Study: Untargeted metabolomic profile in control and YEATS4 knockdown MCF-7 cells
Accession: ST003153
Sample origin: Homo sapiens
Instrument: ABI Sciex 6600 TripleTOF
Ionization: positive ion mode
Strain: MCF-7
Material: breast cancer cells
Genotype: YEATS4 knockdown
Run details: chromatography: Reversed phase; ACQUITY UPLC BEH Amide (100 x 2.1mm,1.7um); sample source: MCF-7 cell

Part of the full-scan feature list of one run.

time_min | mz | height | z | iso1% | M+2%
3.78 | 176.043 | 3.2e3 | - | - | -
3.78 | 328.236 | 2.3e3 | - | - | -
3.79 | 187.034 | 1.9e3 | - | - | -
3.80 | 253.127 | 2.5e3 | 1 | 20 | -
3.80 | 429.015 | 2.3e3 | - | - | -
3.80 | 169.139 | 1.6e3 | - | - | -
3.82 | 555.316 | 7.8e3 | 1 | 25 | -
3.82 | 573.325 | 4.6e3 | 1 | 27 | -
3.82 | 455.329 | 1.9e3 | 1 | 30 | -
3.83 | 326.159 | 3.4e3 | 1 | 21 | -
3.83 | 126.070 | 2.4e3 | - | - | -
3.83 | 399.003 | 2.4e3 | - | - | -
3.83 | 258.118 | 1.8e3 | - | - | -
3.83 | 505.007 | 1.7e3 | - | - | -
3.84 | 210.996 | 4.8e3 | - | - | -
3.84 | 197.135 | 3.8e3 | - | - | -
3.84 | 271.008 | 3.0e3 | 1 | 27 | -
3.84 | 553.300 | 2.5e3 | 1 | 33 | -
3.84 | 284.109 | 2.1e3 | - | - | -
3.84 | 474.994 | 2.0e3 | 1 | 19 | -
3.84 | 571.311 | 1.9e3 | - | - | -
3.85 | 286.987 | 1.4e4 | 1 | 8 | -
3.85 | 83.000 | 2.6e3 | - | - | -
3.85 | 368.992 | 2.6e3 | 1 | 11 | -
3.85 | 152.075 | 2.6e3 | - | - | -
3.87 | 104.110 | 1.0e4 | 1 | 7 | -
3.87 | 444.982 | 2.4e3 | - | - | -
3.87 | 274.985 | 2.1e3 | - | - | -
3.87 | 199.070 | 1.6e3 | - | - | -
3.88 | 118.090 | 4.4e3 | - | - | -
3.88 | 214.961 | 2.7e3 | - | - | -
3.88 | 180.984 | 2.6e3 | - | - | -
3.88 | 338.980 | 2.6e3 | 1 | 11 | -
3.88 | 414.971 | 2.1e3 | - | - | -
3.89 | 233.159 | 4.7e3 | - | - | -
3.89 | 304.200 | 3.3e3 | - | - | -
3.89 | 216.113 | 2.4e3 | - | - | -
3.90 | 253.128 | 1.6e3 | - | - | -
3.92 | 387.100 | 1.2e4 | - | - | -
3.92 | 102.049 | 1.2e4 | - | - | -
3.92 | 119.076 | 1.1e4 | - | - | -
3.92 | 391.109 | 1.1e4 | - | - | -
3.92 | 307.156 | 1.1e4 | - | - | -
3.92 | 518.235 | 1.1e4 | 1 | 49 | 24
3.92 | 191.091 | 1.0e4 | - | - | -
3.92 | 266.083 | 6.9e3 | - | - | -
3.92 | 721.269 | 5.2e3 | 1 | 47 | 28
3.92 | 603.189 | 4.9e3 | - | - | -
3.92 | 737.250 | 4.7e3 | 1 | 51 | -
3.92 | 583.681 | 4.4e3 | 2 | 75 | -
3.92 | 291.083 | 4.3e3 | - | - | -
3.92 | 407.607 | 3.9e3 | - | - | -
3.92 | 451.671 | 3.9e3 | - | - | -
3.92 | 175.124 | 3.5e3 | - | - | -
3.92 | 294.076 | 3.4e3 | - | - | -
3.92 | 556.188 | 3.3e3 | - | - | -
3.92 | 798.245 | 3.2e3 | - | - | -
3.92 | 591.670 | 3.1e3 | - | - | -
3.92 | 210.059 | 2.6e3 | - | - | -
3.92 | 575.696 | 2.6e3 | - | - | -
3.92 | 220.115 | 2.3e3 | - | - | -
3.92 | 108.055 | 2.1e3 | - | - | -
3.92 | 451.121 | 1.6e3 | - | - | -
3.92 | 540.215 | 1.6e3 | - | - | -
3.93 | 227.087 | 1.6e4 | - | - | -
3.93 | 170.065 | 1.6e4 | - | - | -
3.93 | 93.072 | 1.3e4 | - | - | -
3.93 | 248.087 | 1.1e4 | 1 | 28 | 18
3.93 | 650.186 | 9.8e3 | - | - | -
3.93 | 117.060 | 9.4e3 | - | - | -
3.93 | 245.068 | 8.6e3 | - | - | -
3.93 | 353.148 | 8.4e3 | 1 | 28 | 25
3.93 | 689.199 | 8.1e3 | 1 | 46 | -
3.93 | 130.069 | 7.4e3 | - | - | -
3.93 | 557.246 | 6.9e3 | - | - | -
3.93 | 119.723 | 6.6e3 | - | - | -
3.93 | 595.204 | 5.5e3 | - | - | -
3.93 | 105.073 | 5.3e3 | - | - | -
3.93 | 142.069 | 5.2e3 | - | - | -
3.93 | 430.122 | 4.8e3 | - | - | -
3.93 | 634.216 | 4.5e3 | - | - | -
3.93 | 413.170 | 4.4e3 | 1 | 36 | -
3.93 | 776.260 | 4.2e3 | 1 | 54 | -
3.93 | 165.591 | 4.2e3 | - | - | -
3.93 | 218.099 | 4.0e3 | - | - | -
3.93 | 373.120 | 3.9e3 | - | - | -
3.93 | 469.133 | 3.8e3 | - | - | -
3.93 | 148.081 | 3.4e3 | - | - | -
3.93 | 337.181 | 3.2e3 | - | - | -
3.93 | 501.668 | 3.1e3 | - | - | -
3.93 | 559.248 | 2.4e3 | - | - | -
3.93 | 187.509 | 2.2e3 | - | - | -
3.93 | 552.190 | 2.0e3 | - | - | -
3.93 | 616.212 | 1.9e3 | - | - | -
3.93 | 219.084 | 1.9e3 | - | - | -
3.93 | 349.086 | 1.8e3 | - | - | -
3.94 | 243.053 | 1.6e4 | - | - | -
3.94 | 303.076 | 1.5e4 | - | - | -
3.94 | 115.057 | 7.3e3 | - | - | -
3.94 | 143.078 | 4.5e3 | - | - | -
